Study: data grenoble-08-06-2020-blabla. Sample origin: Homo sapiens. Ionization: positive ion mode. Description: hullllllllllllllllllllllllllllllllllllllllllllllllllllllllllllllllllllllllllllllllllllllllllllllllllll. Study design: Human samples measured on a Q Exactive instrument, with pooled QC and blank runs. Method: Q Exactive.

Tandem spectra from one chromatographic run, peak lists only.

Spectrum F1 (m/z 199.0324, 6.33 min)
55.9360 ... 43
74.0982 ... 206
78.9988 ... 97
97.0095 ... 231
100.0775 ... 57
106.9938 ... 395
125.0045 ... 1000
128.9527 ... 81
130.0100 ... 44
146.9635 ... 64
148.0206 ... 96
158.0051 ... 435
176.0159 ... 385

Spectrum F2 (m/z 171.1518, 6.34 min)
55.0559 ... 92
72.0461 ... 517
78.9988 ... 128
83.0873 ... 157
89.0728 ... 562
89.9418 ... 81
97.0095 ... 835
107.9523 ... 57
120.0255 ... 446
125.9630 ... 81
130.0099 ... 374
130.9683 ... 116
148.0206 ... 1000
148.9791 ... 342
171.1516 ... 873

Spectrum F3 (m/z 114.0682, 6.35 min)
55.0557 ... 6
58.0668 ... 8
68.0512 ... 79
69.0715 ... 11
70.0670 ... 6
72.0462 ... 23
72.0825 ... 9
72.9389 ... 38
79.0560 ... 6
86.0617 ... 16
86.0731 ... 106
90.9494 ... 11
91.0028 ... 24
96.0463 ... 8
100.0083 ... 6
104.0838 ... 25
114.0682 ... 1000

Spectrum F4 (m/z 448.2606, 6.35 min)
67.0560 ... 81
69.0716 ... 48
81.0717 ... 185
83.0873 ... 42
93.0718 ... 47
95.0874 ... 304
107.0875 ... 83
109.1031 ... 268
121.1032 ... 173
123.1188 ... 92
135.1189 ... 43
137.1344 ... 40
177.1664 ... 66
237.1882 ... 1000
255.1991 ... 54

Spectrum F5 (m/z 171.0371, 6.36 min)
55.0559 ... 94
72.0462 ... 587
78.9988 ... 140
83.0873 ... 158
89.0728 ... 703
89.9415 ... 47
97.0095 ... 846
120.0256 ... 483
125.9629 ... 54
130.0099 ... 422
130.9683 ... 57
148.0206 ... 1000
148.9792 ... 182
171.0367 ... 67

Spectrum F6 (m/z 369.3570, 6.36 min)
55.0559 ... 72
57.0716 ... 63
67.0560 ... 106
69.0716 ... 106
71.0873 ... 52
79.0559 ... 39
81.0717 ... 204
83.0873 ... 83
91.0559 ... 42
93.0718 ... 78
95.0875 ... 214
97.1032 ... 59
105.0719 ... 116
107.0875 ... 91
109.1030 ... 211
111.1186 ... 35
119.0876 ... 97
121.1032 ... 79
123.1185 ... 57
133.1030 ... 71
135.1188 ... 154
147.1189 ... 239
149.1346 ... 73
161.1348 ... 188
175.1508 ... 62
189.1662 ... 34
215.1823 ... 39
369.3567 ... 1000

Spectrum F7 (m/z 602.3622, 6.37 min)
81.0717 ... 68
93.0717 ... 58
95.0875 ... 60
105.0718 ... 72
107.0875 ... 69
119.0875 ... 78
121.1032 ... 48
133.1032 ... 64
145.1034 ... 98
147.1190 ... 63
157.1035 ... 43
159.1192 ... 90
185.1352 ... 61
199.1509 ... 71
213.1666 ... 90
227.1825 ... 43
245.1572 ... 56
319.2461 ... 50
337.2572 ... 63
355.2679 ... 1000
373.2787 ... 438
391.2898 ... 235
409.3010 ... 45
531.3032 ... 92
549.3131 ... 124
567.3243 ... 232
585.3344 ... 186
602.3616 ... 198

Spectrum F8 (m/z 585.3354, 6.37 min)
67.0559 ... 52
81.0717 ... 93
93.0718 ... 63
95.0874 ... 75
105.0719 ... 85
107.0876 ... 98
109.1029 ... 49
119.0877 ... 116
131.0874 ... 71
133.1035 ... 82
145.1034 ... 124
147.1188 ... 77
157.1034 ... 54
159.1188 ... 108
161.1348 ... 54
185.1354 ... 55
199.1505 ... 53
213.1665 ... 100
227.1816 ... 50
245.1576 ... 86
337.2556 ... 71
355.2678 ... 1000
373.2785 ... 877
391.2890 ... 287
531.3035 ... 133
549.3114 ... 143
567.3264 ... 99
585.3406 ... 66

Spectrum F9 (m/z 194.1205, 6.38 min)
58.0668 ... 181
107.0511 ... 75
135.0461 ... 641
141.9725 ... 43
170.9753 ... 45
194.1203 ... 1000

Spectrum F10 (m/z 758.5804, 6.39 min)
60.0824 ... 78
71.0747 ... 44
86.0983 ... 415
125.0018 ... 250
184.0760 ... 1000
758.5792 ... 697

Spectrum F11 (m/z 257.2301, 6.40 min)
55.0558 ... 44
67.0560 ... 78
69.0715 ... 26
75.0278 ... 30
79.0560 ... 34
81.0716 ... 106
83.0874 ... 93
91.0562 ... 20
93.0385 ... 75
93.0719 ... 63
95.0874 ... 164
105.0718 ... 63
107.0874 ... 56
109.1031 ... 135
119.0875 ... 44
121.1033 ... 81
123.1188 ... 29
133.1033 ... 50
135.1188 ... 91
147.1189 ... 214
149.1346 ... 67
161.1349 ... 203
163.1504 ... 19
173.1355 ... 16
175.1507 ... 101
201.1668 ... 30
239.1837 ... 17
257.2300 ... 1000

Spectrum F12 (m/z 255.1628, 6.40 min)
55.0559 ... 101
67.0560 ... 280
69.0716 ... 123
79.0560 ... 193
81.0717 ... 414
83.0873 ... 104
91.0561 ... 180
93.0718 ... 264
95.0874 ... 389
105.0717 ... 118
107.0511 ... 154
107.0876 ... 203
109.1032 ... 164
117.0721 ... 137
119.0876 ... 145
121.0668 ... 245
123.0823 ... 146
131.0878 ... 193
135.0827 ... 155
149.1345 ... 160
173.1349 ... 335
183.1193 ... 131
191.1461 ... 115
195.1407 ... 108
201.1302 ... 415
219.1411 ... 1000
237.1518 ... 413
255.1618 ... 345

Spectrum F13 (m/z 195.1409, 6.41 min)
55.0558 ... 119
67.0560 ... 995
69.0717 ... 186
71.0510 ... 97
79.0560 ... 312
81.0353 ... 99
81.0717 ... 1000
83.0509 ... 97
83.0875 ... 99
89.0615 ... 191
91.0561 ... 199
93.0717 ... 556
95.0512 ... 100
95.0874 ... 402
97.0667 ... 185
107.0875 ... 236
109.9606 ... 181
113.9656 ... 94
117.0718 ... 175
131.0877 ... 138
133.1031 ... 244
135.1188 ... 446
136.0495 ... 150
138.0681 ... 733
149.1346 ... 503
159.1191 ... 387
177.1301 ... 309
195.1409 ... 552

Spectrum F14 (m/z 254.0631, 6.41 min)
65.0402 ... 51
68.0512 ... 118
92.0513 ... 164
93.0592 ... 212
99.0571 ... 211
107.0624 ... 60
108.0463 ... 692
110.0620 ... 59
147.0812 ... 118
148.0890 ... 46
156.0136 ... 1000
160.0892 ... 104
188.0841 ... 125
254.0629 ... 889

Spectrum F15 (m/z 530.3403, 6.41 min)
76.0411 ... 83
79.8827 ... 48
81.0720 ... 61
85.0668 ... 79
93.0716 ... 67
95.0872 ... 109
98.9965 ... 45
105.0713 ... 59
107.0874 ... 82
109.1029 ... 56
135.1190 ... 66
141.0201 ... 87
147.1192 ... 174
149.1353 ... 98
161.1350 ... 108
175.1510 ... 67
257.2299 ... 1000
414.3044 ... 151
433.2651 ... 137
508.6021 ... 66
512.2757 ... 212

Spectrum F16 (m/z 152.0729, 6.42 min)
88.0061 ... 206
97.0115 ... 178
110.0620 ... 892
111.0222 ... 130
115.9660 ... 46
152.0728 ... 1000

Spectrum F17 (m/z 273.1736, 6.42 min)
67.0559 ... 419
79.0559 ... 108
81.0717 ... 641
91.0561 ... 99
93.0717 ... 296
95.0874 ... 369
97.0669 ... 143
105.0719 ... 71
107.0511 ... 69
107.0875 ... 137
111.0824 ... 73
117.0717 ... 97
121.0668 ... 92
131.0876 ... 127
133.1031 ... 174
135.0824 ... 89
135.1186 ... 296
149.1347 ... 583
159.1192 ... 498
173.1350 ... 138
177.1300 ... 362
183.1197 ... 79
195.1407 ... 1000
201.1301 ... 177
213.1514 ... 960
219.1411 ... 687
237.1518 ... 889
255.1625 ... 708

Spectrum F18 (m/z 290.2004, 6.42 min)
67.0561 ... 191
69.0716 ... 45
81.0717 ... 293
91.0562 ... 70
93.0716 ... 144
95.0875 ... 177
99.0821 ... 44
107.0877 ... 54
117.0721 ... 53
121.0667 ... 58
123.0829 ... 45
131.0877 ... 82
133.1029 ... 91
135.0824 ... 60
135.1190 ... 144
149.1346 ... 306
159.1194 ... 280
173.1352 ... 84
177.1300 ... 271
195.1407 ... 662
201.1301 ... 136
213.1514 ... 469
219.1411 ... 397
237.1518 ... 599
255.1625 ... 1000
273.1730 ... 268

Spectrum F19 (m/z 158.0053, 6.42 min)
78.9988 ... 96
97.0095 ... 413
106.9938 ... 243
120.0255 ... 41
125.0045 ... 1000
130.0100 ... 47
148.0206 ... 123

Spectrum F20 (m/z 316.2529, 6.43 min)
60.0825 ... 101
85.0302 ... 1000
257.1783 ... 48
316.2526 ... 598

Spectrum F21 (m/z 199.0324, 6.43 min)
74.0982 ... 191
78.9988 ... 84
97.0095 ... 215
100.0776 ... 55
106.9938 ... 356
125.0045 ... 1000
128.9526 ... 71
130.0100 ... 56
146.9633 ... 67
148.0206 ... 86
158.0051 ... 446
176.0159 ... 407

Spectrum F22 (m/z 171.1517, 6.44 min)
55.0559 ... 110
72.0461 ... 507
78.9988 ... 140
83.0872 ... 147
89.0728 ... 599
89.9416 ... 56
97.0095 ... 786
107.9526 ... 58
120.0255 ... 421
125.9630 ... 67
130.0099 ... 366
130.9682 ... 111
148.0205 ... 1000
148.9791 ... 354
171.1516 ... 849

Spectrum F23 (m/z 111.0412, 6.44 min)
68.0512 ... 91
79.0007 ... 45
82.0543 ... 46
83.0622 ... 103
87.0059 ... 340
88.0061 ... 1000
97.0114 ... 815
99.0156 ... 120
100.0125 ... 66
106.0168 ... 48

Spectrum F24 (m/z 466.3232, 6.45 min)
76.0411 ... 370
81.0717 ... 118
93.0717 ... 105
95.0874 ... 132
105.0718 ... 144
107.0875 ... 136
119.0874 ... 126
133.1031 ... 101
145.1033 ... 125
147.1188 ... 105
157.1034 ... 129
158.0834 ... 139
159.1192 ... 158
171.1192 ... 98
183.1195 ... 110
185.1350 ... 99
199.1510 ... 162
209.1355 ... 315
211.1512 ... 109
213.1668 ... 184
227.1463 ... 206
227.1815 ... 103
319.2463 ... 275
337.2570 ... 358
412.2901 ... 766
430.3010 ... 1000
448.3118 ... 632
466.3226 ... 718

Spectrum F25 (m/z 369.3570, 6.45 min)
55.0559 ... 56
57.0715 ... 72
67.0560 ... 97
69.0717 ... 96
71.0872 ... 42
79.0561 ... 47
81.0717 ... 221
83.0874 ... 89
91.0561 ... 40
93.0719 ... 96
95.0875 ... 177
97.1035 ... 51
105.0718 ... 107
107.0874 ... 100
109.1031 ... 173
119.0876 ... 80
121.1033 ... 85
123.1188 ... 60
133.1032 ... 93
135.1189 ... 152
145.1034 ... 33
147.1190 ... 224
149.1344 ... 73
161.1348 ... 184
175.1508 ... 76
189.1666 ... 37
215.1824 ... 43
369.3567 ... 1000

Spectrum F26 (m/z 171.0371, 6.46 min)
55.0559 ... 113
72.0461 ... 479
78.9988 ... 143
83.0873 ... 155
84.0462 ... 46
89.0728 ... 584
89.9418 ... 50
97.0095 ... 770
107.9525 ... 48
120.0256 ... 410
130.0099 ... 352
130.9682 ... 67
148.0206 ... 1000
148.9792 ... 213
171.0370 ... 87

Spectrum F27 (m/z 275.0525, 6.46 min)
86.0077 ... 90
132.0133 ... 162
144.0465 ... 1000
275.0522 ... 195

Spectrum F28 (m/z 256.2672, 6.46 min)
55.0558 ... 21
57.0715 ... 84
67.0558 ... 12
69.0719 ... 11
71.0872 ... 33
74.0617 ... 28
81.0717 ... 28
85.0303 ... 101
85.1029 ... 17
86.0983 ... 18
88.0775 ... 108
95.0875 ... 16
102.0931 ... 46
108.0465 ... 17
116.1086 ... 17
129.1370 ... 11
140.0194 ... 11
156.0140 ... 20
158.0094 ... 15
212.1021 ... 12
221.1203 ... 11
238.1541 ... 12
238.1845 ... 20
256.2671 ... 1000

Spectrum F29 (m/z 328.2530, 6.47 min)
60.0825 ... 113
69.0716 ... 79
72.0825 ... 119
83.0872 ... 70
85.0302 ... 1000
99.0459 ... 42
269.1773 ... 61
328.2527 ... 869

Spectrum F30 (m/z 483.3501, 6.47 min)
76.0410 ... 150
95.0876 ... 44
105.0717 ... 48
119.0875 ... 43
157.1030 ... 47
158.0831 ... 60
159.1189 ... 56
171.1185 ... 48
199.1506 ... 59
209.1355 ... 130
213.1669 ... 62
227.1468 ... 84
319.2463 ... 157
337.2567 ... 250
412.2892 ... 238
430.2983 ... 75
448.3122 ... 152
466.3225 ... 1000
483.3493 ... 40

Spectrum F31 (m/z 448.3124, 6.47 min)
76.0411 ... 295
81.0717 ... 107
93.0717 ... 80
95.0874 ... 113
105.0717 ... 125
107.0874 ... 123
119.0874 ... 104
133.1031 ... 92
143.0876 ... 77
145.1032 ... 90
147.1188 ... 80
157.1034 ... 101
158.0835 ... 121
159.1192 ... 117
171.1191 ... 101
183.1193 ... 90
185.1350 ... 114
199.1507 ... 145
209.1354 ... 262
211.1512 ... 103
213.1667 ... 158
227.1464 ... 158
227.1817 ... 96
319.2463 ... 231
337.2569 ... 334
412.2899 ... 980
430.3009 ... 1000
448.3117 ... 616

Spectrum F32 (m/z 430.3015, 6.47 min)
76.0411 ... 213
81.0716 ... 74
93.0718 ... 54
95.0874 ... 73
105.0718 ... 81
107.0874 ... 90
119.0874 ... 70
131.0874 ... 55
133.1031 ... 62
143.0876 ... 51
145.1032 ... 75
147.1189 ... 47
157.1035 ... 85
158.0834 ... 83
159.1190 ... 80
171.1193 ... 59
183.1194 ... 58
185.1350 ... 58
199.1509 ... 102
209.1354 ... 160
211.1511 ... 63
213.1666 ... 84
227.1463 ... 102
227.1818 ... 50
319.2463 ... 125
337.2570 ... 210
412.2899 ... 651
430.3010 ... 1000

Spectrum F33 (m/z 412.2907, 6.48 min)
76.0411 ... 131
81.0717 ... 54
93.0717 ... 45
95.0874 ... 46
105.0718 ... 63
107.0874 ... 55
109.1030 ... 34
119.0875 ... 47
131.0875 ... 40
133.1031 ... 44
145.1033 ... 50
147.1189 ... 33
157.1034 ... 56
158.0834 ... 53
159.1191 ... 56
171.1192 ... 39
183.1194 ... 35
185.1351 ... 34
199.1509 ... 52
209.1354 ... 88
211.1511 ... 37
213.1667 ... 54
225.1668 ... 33
227.1465 ... 45
227.1817 ... 36
319.2463 ... 85
337.2570 ... 173
412.2901 ... 1000

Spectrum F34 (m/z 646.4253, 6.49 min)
67.0559 ... 119
81.0716 ... 194
93.0717 ... 113
95.0874 ... 159
105.0717 ... 123
107.0874 ... 177
109.1031 ... 196
119.0874 ... 140
145.1032 ... 287
147.1188 ... 125
159.1191 ... 201
161.1348 ... 109
171.1192 ... 108
199.1508 ... 109
213.1665 ... 159
227.1823 ... 137
253.1986 ... 135
255.2144 ... 137
381.3200 ... 474
399.3310 ... 1000
417.3416 ... 270
435.3520 ... 188
453.3633 ... 817
575.3652 ... 107
593.3745 ... 135
611.3874 ... 393
629.3975 ... 321
646.4250 ... 304

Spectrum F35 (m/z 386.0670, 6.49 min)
53.0401 ... 31
80.0510 ... 32
85.0301 ... 35
97.0666 ... 28
108.0462 ... 47
109.0665 ... 28
110.0620 ... 194
121.0542 ... 60
126.0569 ... 418
138.0570 ... 326
139.0648 ... 33
154.0520 ... 128
156.0676 ... 156
185.0547 ... 236
202.0199 ... 25
231.0068 ... 20
290.0776 ... 42
307.0814 ... 72
322.1045 ... 54
386.0668 ... 1000

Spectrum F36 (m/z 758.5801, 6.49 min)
60.0825 ... 89
71.0747 ... 41
86.0982 ... 374
125.0018 ... 225
184.0759 ... 1000
758.5789 ... 635

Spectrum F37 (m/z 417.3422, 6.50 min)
67.0559 ... 81
79.0560 ... 57
81.0717 ... 142
91.0560 ... 59
93.0716 ... 86
95.0873 ... 112
105.0718 ... 106
107.0874 ... 128
109.1031 ... 130
119.0874 ... 107
121.1030 ... 70
131.0874 ... 59
133.1032 ... 73
135.1187 ... 62
145.1032 ... 198
147.1189 ... 82
157.1034 ... 59
159.1190 ... 126
171.1192 ... 64
173.1348 ... 88
199.1506 ... 74
213.1665 ... 70
227.1822 ... 79
253.1982 ... 66
255.2140 ... 76
381.3199 ... 241
399.3309 ... 649
417.3418 ... 1000

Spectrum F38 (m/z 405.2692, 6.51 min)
81.0715 ... 25
83.0509 ... 28
93.0717 ... 31
95.0874 ... 33
97.0666 ... 160
105.0716 ... 41
107.0871 ... 37
119.0874 ... 33
121.0667 ... 33
123.0825 ... 26
133.1029 ... 28
145.1030 ... 46
157.1034 ... 36
169.1032 ... 32
171.1189 ... 28
183.1197 ... 45
185.1351 ... 30
209.1354 ... 75
211.1509 ... 26
213.1306 ... 25
227.1461 ... 46
241.1622 ... 66
253.1624 ... 57
268.1856 ... 84
333.2249 ... 47
351.2366 ... 83
369.2470 ... 212
405.2689 ... 1000

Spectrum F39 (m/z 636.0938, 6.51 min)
94.0670 ... 35
122.0619 ... 47
185.0548 ... 132
198.0624 ... 39
289.0706 ... 59
292.0928 ... 57
302.0778 ... 89
304.0933 ... 876
306.1075 ... 54
316.0935 ... 178
320.0884 ... 326
334.1041 ... 38
636.0934 ... 1000

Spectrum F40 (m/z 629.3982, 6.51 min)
67.0560 ... 128
81.0716 ... 224
93.0717 ... 138
95.0873 ... 178
105.0718 ... 133
107.0874 ... 158
109.1030 ... 285
119.0872 ... 129
133.1030 ... 131
141.0204 ... 157
145.1033 ... 301
147.1191 ... 149
159.1193 ... 268
171.1190 ... 134
173.1348 ... 137
213.1667 ... 200
227.1825 ... 140
253.1980 ... 166
381.3200 ... 924
399.3308 ... 1000
417.3416 ... 672
435.3530 ... 362
453.3635 ... 705
557.3563 ... 245
575.3665 ... 382
593.3769 ... 355
611.3868 ... 305
629.4001 ... 201

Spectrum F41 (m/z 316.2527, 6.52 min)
60.0825 ... 105
85.0302 ... 1000
257.1779 ... 48
316.2525 ... 700

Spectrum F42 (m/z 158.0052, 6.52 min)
78.9987 ... 111
97.0094 ... 432
106.9938 ... 260
125.0044 ... 1000
130.0099 ... 47
148.0205 ... 121

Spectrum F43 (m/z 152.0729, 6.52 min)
88.0061 ... 219
97.0114 ... 216
110.0619 ... 867
111.0221 ... 151
115.9660 ... 43
133.9767 ... 36
152.0728 ... 1000

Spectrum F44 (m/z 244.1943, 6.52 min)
55.0558 ... 66
57.0715 ... 43
69.0716 ... 64
81.0717 ... 111
83.0873 ... 119
93.0716 ... 46
95.0874 ... 83
97.1031 ... 60
107.0873 ... 59
121.1031 ... 56
163.1504 ... 105
180.1772 ... 179
181.1610 ... 41
198.1879 ... 46
226.1832 ... 1000

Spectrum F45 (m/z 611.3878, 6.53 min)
67.0560 ... 151
81.0717 ... 288
93.0717 ... 222
95.0875 ... 220
105.0717 ... 201
107.0876 ... 203
109.1030 ... 326
119.0874 ... 205
131.0876 ... 140
133.1031 ... 157
145.1032 ... 361
147.1189 ... 192
157.1033 ... 134
159.1189 ... 286
161.1345 ... 161
173.1351 ... 152
213.1666 ... 198
253.1973 ... 150
255.2139 ... 202
363.3098 ... 135
381.3206 ... 862
399.3313 ... 609
417.3439 ... 160
539.3431 ... 206
557.3544 ... 1000
575.3661 ... 754
593.3739 ... 328
611.3835 ... 992

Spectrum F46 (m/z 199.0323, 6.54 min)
55.9360 ... 48
74.0982 ... 207
78.9988 ... 80
97.0095 ... 237
100.0776 ... 60
106.9938 ... 397
125.0045 ... 1000
128.9527 ... 73
130.0099 ... 50
146.9633 ... 73
148.0206 ... 103
158.0051 ... 449
158.9632 ... 42
176.0159 ... 399

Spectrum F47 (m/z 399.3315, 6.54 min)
55.0559 ... 62
67.0559 ... 87
69.0715 ... 89
81.0717 ... 158
83.0873 ... 54
93.0717 ... 107
95.0874 ... 116
105.0719 ... 86
107.0874 ... 135
109.1031 ... 178
119.0875 ... 91
121.1031 ... 64
131.0876 ... 57
133.1033 ... 77
145.1033 ... 179
147.1191 ... 89
157.1040 ... 61
159.1189 ... 166
173.1351 ... 56
199.1509 ... 80
213.1668 ... 86
227.1823 ... 83
239.1831 ... 51
253.1990 ... 62
255.2158 ... 54
363.3110 ... 52
381.3201 ... 834
399.3311 ... 1000

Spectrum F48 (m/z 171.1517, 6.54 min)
55.0558 ... 122
72.0461 ... 540
78.9988 ... 147
83.0874 ... 154
89.0728 ... 647
89.9416 ... 94
97.0095 ... 814
102.0150 ... 50
107.9522 ... 69
120.0256 ... 450
125.9628 ... 98
130.0098 ... 429
130.9685 ... 128
148.0206 ... 1000
148.9791 ... 375
171.1516 ... 878

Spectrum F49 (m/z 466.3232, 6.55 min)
69.0352 ... 362
76.0411 ... 386
81.0717 ... 128
93.0717 ... 101
95.0874 ... 153
105.0719 ... 101
107.0875 ... 106
119.0874 ... 149
131.0875 ... 109
145.1031 ... 90
147.1184 ... 94
157.1037 ... 103
158.0834 ... 120
159.1192 ... 157
169.1032 ... 109
170.0298 ... 102
199.1511 ... 156
209.1350 ... 328
213.1670 ... 144
225.1669 ... 102
227.1462 ... 155
319.2464 ... 215
337.2570 ... 410
412.2899 ... 730
430.3007 ... 1000
448.3116 ... 634
449.2085 ... 101
466.3226 ... 838

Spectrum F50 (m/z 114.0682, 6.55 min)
68.0512 ... 81
69.0716 ... 6
70.0667 ... 6
72.0461 ... 20
72.0826 ... 11
72.9389 ... 44
79.0560 ... 7
86.0618 ... 18
86.0731 ... 96
86.0984 ... 5
90.9495 ... 20
91.0028 ... 35
96.0463 ... 8
96.0827 ... 9
100.0079 ... 8
104.0837 ... 24
108.9600 ... 6
114.0681 ... 1000

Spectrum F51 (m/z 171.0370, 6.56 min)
55.0559 ... 121
72.0461 ... 511
78.9988 ... 149
83.0874 ... 155
89.0728 ... 616
89.9416 ... 42
97.0095 ... 849
102.0149 ... 40
120.0255 ... 469
125.9629 ... 63
130.0099 ... 426
130.9685 ... 61
148.0205 ... 1000
148.9792 ... 188
171.0375 ... 81
